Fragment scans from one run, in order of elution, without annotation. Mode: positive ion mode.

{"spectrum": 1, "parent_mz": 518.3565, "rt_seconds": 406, "productMz": [104.093, 134.036, 135.104, 146.971, 179.122, 181.155, 197.035, 221.054, 236.186, 247.235, 265.248, 459.280, 460.283, 518.354], "RelativeIntensity": [44, 13, 13, 13, 14, 14, 13, 13, 13, 15, 22, 100, 54, 27]}

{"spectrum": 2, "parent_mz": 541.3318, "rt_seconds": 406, "productMz": [104.099, 115.951, 237.965, 247.241, 260.140, 263.030, 278.158, 285.955, 301.062, 357.185, 365.152, 436.306, 539.369, 541.331], "RelativeIntensity": [13, 13, 13, 13, 15, 24, 30, 12, 14, 14, 16, 14, 12, 100]}

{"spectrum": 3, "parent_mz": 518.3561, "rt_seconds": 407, "productMz": [83.073, 104.096, 146.973, 178.115, 180.108, 184.065, 248.242, 282.828, 339.287, 373.233, 401.204, 459.281, 460.287, 460.329], "RelativeIntensity": [15, 47, 18, 12, 13, 13, 11, 13, 12, 13, 16, 100, 13, 11]}

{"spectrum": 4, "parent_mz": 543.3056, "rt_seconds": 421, "productMz": [133.055, 148.108, 166.057, 172.919, 202.016, 206.088, 209.132, 211.040, 283.252, 343.125, 357.230, 485.342, 486.344, 487.357], "RelativeIntensity": [12, 14, 13, 12, 18, 17, 16, 12, 14, 12, 12, 100, 42, 19]}

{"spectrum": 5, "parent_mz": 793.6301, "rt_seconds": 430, "productMz": [117.054, 124.987, 135.106, 184.065, 185.069, 223.057, 295.306, 380.316, 489.342, 532.558, 775.459, 789.589, 791.612, 793.627], "RelativeIntensity": [5, 5, 6, 100, 7, 5, 5, 21, 5, 5, 7, 5, 10, 51]}

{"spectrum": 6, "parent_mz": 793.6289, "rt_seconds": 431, "productMz": [103.035, 104.095, 175.138, 183.055, 184.066, 185.063, 221.122, 380.315, 381.318, 439.384, 441.688, 486.741, 791.610, 793.630], "RelativeIntensity": [6, 7, 5, 6, 100, 7, 6, 11, 6, 10, 5, 5, 10, 66]}

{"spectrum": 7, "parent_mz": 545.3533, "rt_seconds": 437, "productMz": [83.072, 119.979, 167.031, 168.031, 184.972, 193.014, 195.189, 249.034, 265.035, 266.039, 267.054, 357.243, 401.260, 545.354], "RelativeIntensity": [2, 4, 3, 4, 3, 10, 3, 3, 21, 5, 15, 3, 4, 100]}

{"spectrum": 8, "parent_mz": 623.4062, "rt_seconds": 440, "productMz": [123.103, 252.789, 261.152, 262.135, 295.166, 312.169, 469.275, 531.338, 532.344, 549.338, 550.352, 605.391, 606.404, 623.407], "RelativeIntensity": [5, 5, 5, 5, 13, 7, 9, 11, 5, 9, 6, 8, 6, 100]}

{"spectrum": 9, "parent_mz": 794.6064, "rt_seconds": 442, "productMz": [76.920, 104.035, 149.121, 184.065, 185.073, 283.186, 404.855, 426.308, 433.185, 624.405, 652.470, 791.620, 792.623, 794.615], "RelativeIntensity": [6, 6, 6, 100, 9, 7, 7, 6, 7, 6, 7, 6, 11, 23]}

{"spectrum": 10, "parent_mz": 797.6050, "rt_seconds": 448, "productMz": [116.064, 143.001, 159.926, 184.065, 184.113, 203.173, 323.183, 403.303, 403.345, 496.357, 623.405, 794.620, 795.616, 797.606], "RelativeIntensity": [6, 5, 5, 100, 6, 5, 5, 7, 5, 5, 5, 9, 8, 42]}

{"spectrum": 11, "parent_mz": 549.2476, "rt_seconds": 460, "productMz": [111.033, 123.105, 164.921, 194.993, 229.116, 269.029, 270.033, 373.206, 378.020, 421.239, 521.249, 522.262, 546.470, 549.250], "RelativeIntensity": [42, 16, 22, 20, 17, 100, 21, 28, 17, 27, 37, 18, 16, 96]}

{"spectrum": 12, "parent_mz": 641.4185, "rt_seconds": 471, "productMz": [109.087, 135.068, 149.087, 199.144, 237.150, 262.246, 280.256, 500.486, 501.483, 518.488, 519.501, 561.241, 638.254, 639.398], "RelativeIntensity": [17, 18, 18, 28, 17, 100, 58, 47, 18, 37, 17, 17, 26, 21]}

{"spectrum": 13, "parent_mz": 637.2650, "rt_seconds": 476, "productMz": [385.271, 528.209, 529.224, 531.237, 559.232, 559.298, 560.233, 562.222, 587.227, 588.237, 589.235, 619.254, 620.256, 637.266], "RelativeIntensity": [15, 14, 12, 14, 100, 21, 66, 16, 56, 18, 18, 20, 30, 17]}

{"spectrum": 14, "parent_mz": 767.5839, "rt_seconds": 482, "productMz": [184.066, 256.830, 329.109, 339.286, 341.293, 390.710, 434.701, 446.663, 521.864, 546.610, 548.610, 548.675, 610.566, 627.583], "RelativeIntensity": [100, 13, 16, 13, 15, 17, 15, 15, 14, 14, 20, 15, 15, 17]}

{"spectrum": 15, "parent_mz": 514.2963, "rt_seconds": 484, "productMz": [119.076, 120.078, 163.145, 177.103, 195.094, 216.125, 222.872, 224.031, 257.218, 261.048, 339.268, 369.179, 395.237, 514.297], "RelativeIntensity": [14, 13, 13, 14, 12, 13, 13, 12, 21, 14, 15, 14, 16, 100]}

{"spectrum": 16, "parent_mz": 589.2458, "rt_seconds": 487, "productMz": [130.048, 253.074, 254.052, 443.229, 445.221, 457.302, 461.232, 485.229, 516.207, 529.225, 529.388, 530.232, 533.249, 589.244], "RelativeIntensity": [10, 11, 10, 10, 11, 11, 16, 20, 12, 17, 11, 32, 12, 100]}

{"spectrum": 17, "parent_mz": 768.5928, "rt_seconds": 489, "productMz": [141.058, 184.065, 185.077, 362.903, 366.818, 370.741, 374.734, 434.691, 443.705, 450.661, 451.262, 482.352, 483.286, 509.315], "RelativeIntensity": [16, 100, 22, 18, 17, 16, 20, 16, 16, 27, 16, 16, 17, 19]}

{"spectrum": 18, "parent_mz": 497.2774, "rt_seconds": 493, "productMz": [89.049, 99.034, 100.030, 104.092, 168.031, 179.046, 201.076, 221.009, 264.758, 365.141, 420.278, 441.214, 495.339, 497.279], "RelativeIntensity": [16, 15, 15, 18, 22, 17, 15, 15, 14, 14, 16, 31, 15, 100]}

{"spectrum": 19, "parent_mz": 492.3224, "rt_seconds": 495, "productMz": [178.088, 205.131, 244.868, 245.880, 251.045, 251.076, 287.912, 307.108, 308.104, 309.121, 353.001, 363.167, 377.236, 419.232], "RelativeIntensity": [13, 19, 13, 16, 44, 16, 13, 69, 23, 25, 14, 100, 20, 24]}

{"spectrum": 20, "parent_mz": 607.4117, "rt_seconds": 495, "productMz": [164.922, 177.039, 285.089, 295.271, 378.241, 487.294, 488.277, 502.430, 515.345, 516.346, 522.309, 552.271, 605.422, 607.410], "RelativeIntensity": [7, 6, 7, 8, 8, 7, 7, 7, 15, 7, 6, 6, 8, 100]}

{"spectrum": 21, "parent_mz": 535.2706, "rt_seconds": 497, "productMz": [361.221, 434.239, 435.251, 436.254, 447.218, 448.221, 463.285, 506.233, 507.275, 508.278, 509.277, 515.239, 533.262, 535.270], "RelativeIntensity": [3, 7, 6, 5, 8, 3, 4, 7, 20, 5, 4, 4, 4, 100]}

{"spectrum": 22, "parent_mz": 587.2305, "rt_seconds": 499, "productMz": [105.059, 137.085, 146.094, 161.135, 195.004, 232.065, 316.116, 456.232, 483.218, 511.214, 513.201, 543.237, 544.250, 587.229], "RelativeIntensity": [15, 14, 15, 18, 22, 15, 14, 16, 15, 23, 15, 22, 19, 100]}

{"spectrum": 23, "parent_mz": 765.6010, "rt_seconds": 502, "productMz": [116.063, 157.090, 184.066, 327.178, 387.737, 387.854, 402.297, 403.205, 403.307, 461.368, 548.610, 550.611, 763.604, 765.592], "RelativeIntensity": [16, 17, 100, 16, 15, 15, 29, 15, 22, 20, 34, 35, 56, 25]}

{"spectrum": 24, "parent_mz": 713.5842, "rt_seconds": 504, "productMz": [83.073, 116.059, 247.097, 254.841, 267.206, 288.010, 320.994, 338.051, 343.009, 352.288, 353.294, 354.296, 608.620, 713.580], "RelativeIntensity": [11, 16, 12, 11, 11, 14, 13, 17, 16, 33, 21, 15, 11, 100]}

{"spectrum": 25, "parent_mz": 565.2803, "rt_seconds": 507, "productMz": [111.071, 121.097, 135.111, 205.093, 223.147, 310.335, 311.057, 463.204, 477.261, 537.278, 547.266, 551.257, 563.317, 565.281], "RelativeIntensity": [10, 9, 9, 10, 12, 11, 10, 9, 14, 11, 21, 9, 9, 100]}

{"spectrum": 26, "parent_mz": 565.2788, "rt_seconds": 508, "productMz": [87.969, 149.084, 159.102, 195.103, 200.150, 224.868, 244.175, 253.112, 263.139, 547.264, 548.268, 563.252, 563.356, 565.277], "RelativeIntensity": [13, 10, 10, 11, 10, 12, 11, 10, 11, 12, 18, 12, 10, 100]}

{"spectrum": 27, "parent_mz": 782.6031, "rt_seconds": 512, "productMz": [110.013, 116.060, 179.066, 184.064, 185.068, 187.103, 196.068, 202.025, 231.169, 285.226, 337.160, 372.736, 375.893, 600.501], "RelativeIntensity": [11, 11, 10, 100, 13, 9, 12, 11, 10, 9, 13, 14, 11, 11]}

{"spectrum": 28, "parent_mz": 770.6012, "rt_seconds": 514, "productMz": [96.909, 133.080, 184.066, 259.163, 267.209, 303.197, 320.125, 370.741, 399.262, 434.701, 488.665, 606.566, 766.622, 767.616], "RelativeIntensity": [10, 11, 100, 10, 10, 10, 10, 10, 11, 11, 11, 11, 11, 10]}

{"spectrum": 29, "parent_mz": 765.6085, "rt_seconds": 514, "productMz": [134.094, 139.141, 167.035, 184.065, 240.122, 258.817, 291.088, 402.298, 461.366, 545.647, 548.608, 604.575, 646.275, 765.610], "RelativeIntensity": [11, 12, 13, 73, 12, 13, 13, 43, 12, 16, 19, 17, 14, 100]}

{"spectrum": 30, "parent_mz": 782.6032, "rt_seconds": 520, "productMz": [49.039, 148.108, 168.066, 184.067, 185.069, 198.857, 213.149, 258.819, 264.283, 309.258, 315.187, 333.240, 427.692, 581.198], "RelativeIntensity": [15, 14, 24, 100, 20, 13, 14, 16, 13, 17, 15, 14, 15, 13]}

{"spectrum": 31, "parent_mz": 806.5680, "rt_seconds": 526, "productMz": [124.992, 125.070, 129.061, 164.909, 184.066, 271.110, 386.684, 460.346, 464.904, 483.273, 584.701, 686.429, 687.450, 806.564], "RelativeIntensity": [16, 18, 13, 13, 100, 15, 13, 14, 15, 15, 14, 13, 14, 33]}

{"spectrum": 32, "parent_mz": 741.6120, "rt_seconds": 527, "productMz": [116.059, 184.064, 311.815, 314.805, 362.824, 365.776, 367.778, 369.775, 372.741, 378.294, 421.811, 423.743, 437.376, 741.614], "RelativeIntensity": [17, 13, 17, 15, 17, 14, 31, 12, 13, 28, 12, 14, 12, 100]}

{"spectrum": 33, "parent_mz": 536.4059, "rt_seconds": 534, "productMz": [84.066, 111.108, 124.073, 154.999, 283.281, 321.083, 364.390, 365.098, 365.395, 366.422, 382.400, 462.375, 518.392, 536.408], "RelativeIntensity": [13, 13, 15, 14, 29, 14, 100, 15, 41, 14, 36, 14, 18, 22]}

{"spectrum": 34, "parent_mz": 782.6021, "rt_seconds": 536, "productMz": [123.905, 145.928, 168.070, 184.066, 185.071, 211.032, 330.245, 365.111, 372.728, 403.948, 489.886, 551.080, 734.372, 782.594], "RelativeIntensity": [8, 9, 11, 100, 14, 8, 9, 9, 9, 8, 9, 10, 8, 13]}

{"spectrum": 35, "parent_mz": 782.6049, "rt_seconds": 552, "productMz": [54.019, 132.071, 146.966, 184.065, 185.072, 186.071, 191.018, 222.182, 270.802, 360.329, 372.736, 430.706, 432.698, 568.584], "RelativeIntensity": [10, 11, 10, 100, 11, 14, 11, 10, 12, 10, 14, 12, 11, 12]}

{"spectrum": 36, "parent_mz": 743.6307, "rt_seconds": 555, "productMz": [116.058, 265.247, 337.098, 366.817, 372.732, 380.313, 381.319, 382.318, 425.742, 439.388, 440.388, 475.789, 603.533, 743.631], "RelativeIntensity": [4, 2, 3, 2, 3, 30, 8, 3, 2, 13, 4, 2, 3, 100]}

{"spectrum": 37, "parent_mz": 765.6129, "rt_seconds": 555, "productMz": [147.009, 184.066, 196.857, 243.102, 254.818, 372.736, 430.686, 432.701, 548.608, 550.610, 608.565, 706.537, 707.538, 708.541], "RelativeIntensity": [14, 75, 18, 14, 21, 21, 18, 17, 24, 14, 19, 100, 70, 22]}

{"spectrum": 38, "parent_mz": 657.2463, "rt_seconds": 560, "productMz": [469.330, 520.163, 579.215, 580.215, 581.208, 582.207, 607.215, 608.204, 609.208, 621.266, 639.234, 640.237, 641.238, 657.253], "RelativeIntensity": [17, 23, 46, 20, 19, 23, 44, 16, 21, 16, 100, 43, 28, 39]}

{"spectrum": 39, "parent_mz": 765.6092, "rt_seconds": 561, "productMz": [120.953, 184.067, 258.811, 307.217, 362.829, 369.836, 402.291, 434.691, 446.687, 550.606, 608.571, 706.537, 707.539, 708.535], "RelativeIntensity": [17, 44, 16, 28, 21, 17, 24, 21, 19, 17, 19, 100, 43, 32]}

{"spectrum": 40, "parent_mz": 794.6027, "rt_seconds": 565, "productMz": [93.057, 106.117, 124.987, 146.972, 169.027, 184.065, 196.859, 416.729, 609.515, 610.534, 665.498, 709.701, 733.519, 794.605], "RelativeIntensity": [12, 11, 10, 20, 11, 100, 17, 11, 11, 13, 11, 14, 22, 13]}

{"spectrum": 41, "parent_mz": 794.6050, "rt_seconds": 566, "productMz": [124.988, 184.065, 185.061, 196.065, 276.032, 285.102, 363.180, 478.205, 587.531, 612.574, 618.369, 733.497, 734.556, 734.648], "RelativeIntensity": [10, 100, 10, 11, 9, 10, 10, 9, 9, 9, 9, 19, 10, 9]}

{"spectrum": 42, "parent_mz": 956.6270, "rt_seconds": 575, "productMz": [145.040, 181.102, 267.203, 285.212, 286.216, 313.268, 314.273, 359.257, 360.253, 578.627, 618.596, 687.492, 688.519, 792.585], "RelativeIntensity": [10, 10, 10, 21, 22, 100, 15, 18, 13, 10, 10, 11, 11, 10]}

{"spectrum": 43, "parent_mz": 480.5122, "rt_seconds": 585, "productMz": [80.936, 88.061, 106.039, 124.078, 130.111, 199.088, 228.226, 229.269, 256.258, 284.291, 337.101, 354.361, 395.344, 480.509], "RelativeIntensity": [6, 7, 7, 7, 6, 6, 14, 7, 10, 9, 12, 6, 6, 100]}

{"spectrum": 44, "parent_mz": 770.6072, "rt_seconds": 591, "productMz": [184.066, 235.195, 309.236, 337.271, 367.778, 369.783, 372.732, 425.729, 432.701, 446.668, 486.676, 488.660, 492.655, 770.614], "RelativeIntensity": [100, 16, 19, 17, 16, 17, 17, 17, 15, 17, 14, 16, 16, 22]}

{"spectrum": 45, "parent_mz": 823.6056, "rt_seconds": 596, "productMz": [109.089, 142.929, 184.067, 185.077, 227.143, 288.118, 387.463, 431.181, 491.379, 703.653, 704.657, 705.652, 705.709, 823.607], "RelativeIntensity": [13, 56, 13, 14, 13, 13, 14, 13, 13, 72, 41, 17, 14, 100]}

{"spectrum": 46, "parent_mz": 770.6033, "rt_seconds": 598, "productMz": [184.066, 198.855, 256.814, 265.004, 267.115, 316.769, 333.178, 341.800, 374.729, 395.808, 432.696, 459.882, 482.356, 733.462], "RelativeIntensity": [100, 23, 23, 14, 16, 16, 16, 14, 18, 32, 33, 14, 15, 14]}

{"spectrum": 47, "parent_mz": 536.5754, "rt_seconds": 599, "productMz": [80.933, 95.068, 134.938, 153.175, 207.034, 223.039, 252.963, 281.285, 282.274, 284.295, 285.293, 299.295, 345.127, 536.576], "RelativeIntensity": [8, 6, 7, 7, 6, 6, 6, 8, 21, 9, 6, 6, 6, 100]}

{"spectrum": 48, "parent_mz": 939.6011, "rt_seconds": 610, "productMz": [217.155, 290.048, 313.267, 314.265, 314.295, 337.266, 339.280, 354.976, 499.397, 576.507, 640.221, 781.555, 855.941, 939.603], "RelativeIntensity": [18, 17, 21, 52, 18, 29, 15, 14, 13, 18, 14, 14, 14, 100]}

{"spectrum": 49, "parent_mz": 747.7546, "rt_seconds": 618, "productMz": [316.779, 369.782, 370.743, 372.735, 374.732, 376.729, 425.743, 427.735, 428.699, 430.694, 432.690, 480.744, 482.738, 486.651], "RelativeIntensity": [18, 36, 40, 100, 62, 33, 47, 23, 71, 67, 55, 18, 18, 29]}

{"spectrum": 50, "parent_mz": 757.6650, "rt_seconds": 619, "productMz": [198.859, 276.267, 294.276, 370.731, 428.696, 430.693, 432.690, 434.695, 488.655, 490.525, 490.651, 544.616, 546.610, 558.526], "RelativeIntensity": [22, 21, 21, 27, 31, 63, 45, 26, 76, 23, 100, 22, 39, 22]}

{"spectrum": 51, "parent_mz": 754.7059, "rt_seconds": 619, "productMz": [254.819, 256.813, 259.238, 276.266, 374.737, 428.695, 430.695, 432.693, 434.689, 436.682, 483.698, 486.657, 488.655, 492.655], "RelativeIntensity": [37, 38, 26, 71, 39, 26, 84, 98, 64, 25, 31, 27, 100, 31]}

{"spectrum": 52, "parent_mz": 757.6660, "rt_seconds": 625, "productMz": [430.695, 432.691, 485.690, 487.699, 488.650, 490.650, 492.651, 492.718, 541.654, 543.661, 544.614, 546.612, 548.613, 558.525], "RelativeIntensity": [23, 37, 25, 37, 39, 100, 40, 19, 48, 19, 41, 72, 35, 23]}

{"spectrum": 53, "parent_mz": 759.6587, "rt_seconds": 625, "productMz": [198.850, 254.817, 256.816, 370.733, 387.853, 428.693, 430.695, 432.691, 434.691, 436.683, 490.651, 544.615, 546.610, 548.610], "RelativeIntensity": [33, 34, 29, 24, 25, 28, 37, 53, 39, 29, 100, 28, 58, 51]}

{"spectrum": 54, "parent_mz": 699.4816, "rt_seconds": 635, "productMz": [89.049, 111.106, 142.125, 144.924, 168.031, 196.856, 281.172, 315.183, 429.078, 527.413, 613.444, 614.452, 697.426, 699.483], "RelativeIntensity": [8, 9, 9, 9, 13, 9, 10, 9, 9, 9, 20, 14, 9, 100]}

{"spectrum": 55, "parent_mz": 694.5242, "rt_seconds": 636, "productMz": [98.087, 111.104, 123.105, 131.058, 134.062, 155.062, 156.074, 164.915, 208.206, 335.352, 361.262, 505.426, 527.402, 613.443], "RelativeIntensity": [33, 33, 38, 39, 37, 100, 36, 34, 37, 35, 35, 88, 44, 90]}

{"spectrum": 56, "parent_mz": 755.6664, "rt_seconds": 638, "productMz": [254.820, 256.815, 314.781, 370.739, 372.738, 376.732, 430.693, 432.693, 434.690, 486.661, 487.692, 488.657, 490.655, 546.613], "RelativeIntensity": [28, 40, 37, 34, 32, 50, 78, 78, 88, 39, 27, 96, 100, 30]}

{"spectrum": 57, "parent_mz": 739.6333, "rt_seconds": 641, "productMz": [256.818, 312.782, 314.779, 362.831, 364.818, 365.778, 366.815, 367.777, 370.737, 372.740, 415.834, 418.785, 494.561, 739.628], "RelativeIntensity": [18, 30, 40, 25, 39, 62, 40, 55, 27, 19, 21, 22, 19, 100]}

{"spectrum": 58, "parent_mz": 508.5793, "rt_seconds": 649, "productMz": [68.085, 150.076, 183.983, 224.091, 248.154, 256.297, 270.318, 293.126, 304.972, 338.098, 365.129, 451.249, 464.514, 508.578], "RelativeIntensity": [15, 12, 13, 12, 12, 13, 12, 12, 13, 12, 15, 12, 13, 100]}

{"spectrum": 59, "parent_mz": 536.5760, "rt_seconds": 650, "productMz": [116.090, 130.111, 172.154, 180.097, 203.058, 238.014, 242.937, 257.262, 266.115, 282.275, 284.290, 343.921, 359.146, 536.576], "RelativeIntensity": [4, 4, 4, 4, 4, 4, 4, 4, 5, 13, 10, 4, 4, 100]}

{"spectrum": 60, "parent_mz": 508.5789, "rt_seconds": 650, "productMz": [100.106, 109.091, 147.043, 174.003, 176.089, 208.114, 233.026, 242.835, 247.045, 248.193, 256.300, 365.140, 464.522, 508.579], "RelativeIntensity": [11, 12, 10, 14, 11, 11, 12, 14, 11, 13, 11, 14, 16, 100]}

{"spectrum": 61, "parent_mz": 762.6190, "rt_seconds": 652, "productMz": [254.817, 256.816, 258.813, 372.734, 428.707, 430.695, 432.690, 434.680, 488.656, 546.615, 548.611, 550.611, 552.604, 604.577], "RelativeIntensity": [25, 63, 29, 27, 24, 51, 56, 29, 36, 100, 71, 46, 36, 44]}

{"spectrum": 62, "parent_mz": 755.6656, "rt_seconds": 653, "productMz": [200.839, 254.816, 256.815, 374.734, 376.722, 428.691, 430.695, 432.692, 434.690, 486.652, 487.688, 488.656, 492.653, 548.632], "RelativeIntensity": [17, 29, 37, 22, 32, 19, 100, 79, 55, 69, 25, 91, 41, 21]}

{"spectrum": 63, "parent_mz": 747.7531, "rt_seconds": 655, "productMz": [138.892, 369.773, 370.738, 372.736, 374.730, 376.731, 424.776, 425.737, 427.735, 428.700, 430.694, 432.696, 482.732, 483.707], "RelativeIntensity": [23, 23, 83, 100, 64, 41, 25, 44, 70, 39, 61, 38, 24, 35]}

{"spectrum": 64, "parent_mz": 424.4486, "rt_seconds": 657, "productMz": [82.928, 88.063, 134.972, 144.130, 162.965, 200.192, 208.964, 218.208, 241.054, 256.829, 296.085, 358.275, 422.499, 424.451], "RelativeIntensity": [10, 18, 10, 8, 8, 32, 9, 11, 9, 9, 8, 8, 8, 100]}

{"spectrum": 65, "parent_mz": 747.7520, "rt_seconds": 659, "productMz": [367.775, 369.773, 372.735, 374.731, 376.726, 423.742, 424.773, 425.740, 427.732, 428.700, 429.733, 430.693, 432.692, 483.695], "RelativeIntensity": [41, 29, 100, 73, 38, 28, 31, 58, 52, 69, 42, 79, 62, 49]}

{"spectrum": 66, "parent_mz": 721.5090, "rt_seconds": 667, "productMz": [89.045, 117.079, 118.996, 211.030, 255.083, 258.818, 345.154, 439.204, 551.327, 607.389, 608.393, 664.466, 685.436, 700.192], "RelativeIntensity": [26, 16, 17, 14, 17, 14, 14, 15, 32, 39, 21, 16, 100, 14]}

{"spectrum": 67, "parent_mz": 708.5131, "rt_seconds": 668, "productMz": [312.785, 439.200, 495.266, 495.320, 496.273, 497.277, 551.329, 552.331, 553.337, 607.394, 608.394, 663.458, 664.458, 665.461], "RelativeIntensity": [11, 8, 29, 16, 21, 9, 100, 20, 9, 87, 64, 97, 48, 15]}

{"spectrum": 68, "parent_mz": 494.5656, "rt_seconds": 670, "productMz": [86.050, 142.890, 146.999, 178.123, 190.891, 205.074, 230.916, 233.044, 242.241, 255.048, 288.145, 309.087, 319.142, 494.563], "RelativeIntensity": [10, 10, 10, 12, 10, 13, 12, 12, 13, 10, 13, 11, 10, 100]}

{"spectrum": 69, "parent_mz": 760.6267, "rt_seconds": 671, "productMz": [101.058, 254.815, 258.812, 430.698, 432.688, 434.687, 488.655, 490.654, 492.650, 494.660, 546.612, 548.612, 550.609, 602.592], "RelativeIntensity": [34, 35, 25, 33, 29, 29, 59, 100, 46, 40, 50, 59, 41, 30]}

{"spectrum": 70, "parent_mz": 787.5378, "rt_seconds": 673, "productMz": [55.930, 124.076, 195.095, 254.819, 256.814, 256.838, 258.809, 300.807, 386.724, 428.694, 434.688, 446.658, 490.651, 546.611], "RelativeIntensity": [15, 100, 16, 18, 28, 16, 21, 16, 15, 20, 15, 23, 19, 21]}

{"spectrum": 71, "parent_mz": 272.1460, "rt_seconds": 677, "productMz": [92.069, 107.052, 121.067, 124.078, 148.077, 149.063, 149.076, 167.095, 170.053, 189.103, 195.123, 230.136, 231.138, 272.150], "RelativeIntensity": [16, 14, 19, 15, 100, 22, 14, 15, 14, 25, 14, 82, 15, 25]}

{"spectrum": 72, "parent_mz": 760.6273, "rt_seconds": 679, "productMz": [254.818, 258.816, 370.737, 372.741, 376.733, 430.691, 432.691, 434.689, 488.654, 490.651, 544.612, 546.608, 548.611, 550.605], "RelativeIntensity": [41, 44, 30, 36, 30, 38, 68, 36, 56, 100, 34, 79, 84, 38]}

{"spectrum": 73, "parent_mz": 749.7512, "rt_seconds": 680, "productMz": [314.774, 372.737, 374.735, 376.730, 425.742, 427.738, 428.699, 429.732, 430.695, 432.690, 483.698, 484.731, 485.693, 488.661], "RelativeIntensity": [34, 58, 72, 32, 31, 34, 100, 35, 79, 37, 54, 47, 40, 33]}

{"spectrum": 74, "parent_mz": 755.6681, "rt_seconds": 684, "productMz": [256.813, 372.732, 376.722, 428.699, 430.695, 432.692, 434.693, 436.683, 485.702, 486.658, 488.654, 490.655, 492.650, 544.625], "RelativeIntensity": [36, 42, 28, 34, 54, 67, 53, 27, 39, 79, 100, 84, 33, 31]}

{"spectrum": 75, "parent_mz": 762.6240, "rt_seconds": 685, "productMz": [254.817, 256.814, 312.779, 374.734, 428.702, 430.699, 432.694, 434.689, 488.661, 490.651, 546.617, 548.609, 550.609, 552.606], "RelativeIntensity": [36, 54, 32, 39, 33, 29, 44, 39, 35, 48, 32, 100, 60, 29]}

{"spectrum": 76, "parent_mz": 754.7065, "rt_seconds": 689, "productMz": [254.814, 256.815, 258.826, 370.731, 374.733, 428.695, 429.744, 430.694, 432.692, 434.686, 486.658, 488.655, 490.652, 546.617], "RelativeIntensity": [23, 28, 21, 20, 33, 26, 23, 63, 92, 66, 57, 100, 76, 28]}

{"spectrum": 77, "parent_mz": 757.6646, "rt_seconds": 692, "productMz": [254.816, 374.728, 376.726, 428.698, 430.691, 432.691, 434.682, 436.691, 486.657, 487.686, 488.652, 544.614, 546.612, 548.609], "RelativeIntensity": [27, 33, 25, 27, 34, 92, 38, 25, 50, 38, 100, 51, 50, 36]}

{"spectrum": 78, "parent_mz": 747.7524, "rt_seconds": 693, "productMz": [312.775, 314.770, 369.775, 372.735, 374.735, 376.733, 423.739, 425.736, 427.734, 428.697, 430.693, 432.691, 481.694, 483.700], "RelativeIntensity": [22, 23, 25, 100, 75, 30, 30, 43, 38, 89, 87, 39, 24, 29]}

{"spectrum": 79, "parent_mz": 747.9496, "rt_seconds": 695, "productMz": [254.883, 369.871, 370.837, 372.831, 373.863, 374.831, 376.823, 425.847, 427.845, 428.808, 430.807, 432.802, 482.864, 510.685], "RelativeIntensity": [27, 29, 58, 76, 29, 80, 26, 44, 32, 45, 100, 74, 28, 24]}

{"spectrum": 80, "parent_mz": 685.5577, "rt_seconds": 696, "productMz": [167.131, 225.151, 239.214, 285.154, 299.213, 341.191, 355.248, 357.242, 359.212, 360.210, 361.205, 429.310, 430.310, 431.309], "RelativeIntensity": [41, 34, 26, 22, 31, 31, 46, 20, 100, 37, 29, 31, 29, 22]}

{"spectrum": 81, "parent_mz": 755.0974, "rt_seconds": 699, "productMz": [370.931, 372.930, 374.921, 376.927, 430.917, 432.918, 434.916, 483.950, 485.957, 488.911, 490.907, 492.903, 544.892, 546.900], "RelativeIntensity": [27, 29, 33, 37, 80, 83, 37, 42, 22, 83, 100, 68, 22, 30]}

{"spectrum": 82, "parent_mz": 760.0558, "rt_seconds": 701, "productMz": [256.946, 312.942, 314.943, 430.919, 486.905, 487.944, 488.914, 490.905, 492.907, 494.907, 544.899, 546.896, 548.894, 550.886], "RelativeIntensity": [23, 35, 23, 29, 24, 22, 37, 70, 55, 27, 26, 100, 74, 36]}

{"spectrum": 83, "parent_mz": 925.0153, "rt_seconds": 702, "productMz": [370.928, 594.511, 604.886, 625.542, 626.548, 627.548, 628.548, 643.566, 644.569, 646.560, 903.991, 904.994, 922.023, 922.502], "RelativeIntensity": [18, 11, 11, 100, 34, 24, 15, 51, 28, 12, 11, 25, 11, 14]}

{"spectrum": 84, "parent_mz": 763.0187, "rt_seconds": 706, "productMz": [254.955, 256.949, 314.939, 372.930, 430.921, 432.920, 434.915, 486.909, 488.907, 492.902, 494.905, 546.894, 548.899, 550.895], "RelativeIntensity": [27, 34, 23, 28, 31, 44, 33, 31, 36, 42, 49, 61, 83, 100]}

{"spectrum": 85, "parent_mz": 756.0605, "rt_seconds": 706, "productMz": [254.950, 256.945, 370.927, 372.931, 428.925, 430.921, 432.916, 434.913, 436.908, 486.909, 488.906, 490.908, 492.904, 546.894], "RelativeIntensity": [52, 41, 24, 23, 39, 44, 100, 79, 37, 26, 87, 76, 56, 28]}

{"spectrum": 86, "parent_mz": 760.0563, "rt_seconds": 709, "productMz": [254.954, 256.953, 372.930, 374.929, 430.917, 432.920, 436.909, 488.910, 490.907, 492.896, 546.896, 548.901, 550.890, 604.888], "RelativeIntensity": [23, 30, 29, 26, 60, 46, 39, 72, 100, 51, 55, 59, 42, 26]}

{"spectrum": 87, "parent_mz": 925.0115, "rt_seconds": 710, "productMz": [625.545, 626.550, 627.545, 627.614, 628.548, 629.544, 643.567, 644.569, 645.568, 903.984, 904.992, 905.986, 922.009, 922.492], "RelativeIntensity": [100, 44, 52, 12, 12, 9, 42, 26, 29, 15, 15, 10, 13, 12]}

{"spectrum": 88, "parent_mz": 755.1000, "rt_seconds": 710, "productMz": [370.932, 372.924, 374.928, 376.923, 380.991, 430.922, 432.914, 434.914, 485.948, 486.908, 487.943, 488.905, 490.905, 492.912], "RelativeIntensity": [19, 26, 26, 16, 18, 70, 92, 44, 39, 42, 37, 100, 93, 24]}

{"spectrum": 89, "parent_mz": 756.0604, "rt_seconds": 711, "productMz": [256.951, 370.933, 372.932, 430.920, 432.917, 434.913, 436.911, 486.909, 487.944, 488.910, 490.906, 492.904, 544.898, 546.904], "RelativeIntensity": [46, 30, 29, 84, 85, 52, 30, 26, 28, 100, 90, 26, 29, 39]}

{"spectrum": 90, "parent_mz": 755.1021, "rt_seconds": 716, "productMz": [254.952, 256.948, 370.924, 374.924, 428.919, 430.914, 432.917, 434.915, 482.989, 485.945, 486.912, 488.912, 490.906, 546.894], "RelativeIntensity": [24, 22, 23, 19, 41, 34, 63, 39, 16, 18, 23, 56, 100, 19]}

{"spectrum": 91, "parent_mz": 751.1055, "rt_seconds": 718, "productMz": [254.951, 256.952, 372.931, 374.925, 376.926, 425.957, 427.961, 428.921, 429.956, 430.919, 432.916, 483.947, 485.945, 486.908], "RelativeIntensity": [31, 24, 22, 29, 26, 25, 29, 47, 20, 100, 67, 21, 48, 19]}

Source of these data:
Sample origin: Porites
Acquired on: maXis
Study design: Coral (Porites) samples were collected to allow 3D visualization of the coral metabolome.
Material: coral tissue
Dataset: 3D Coral Metabolomics
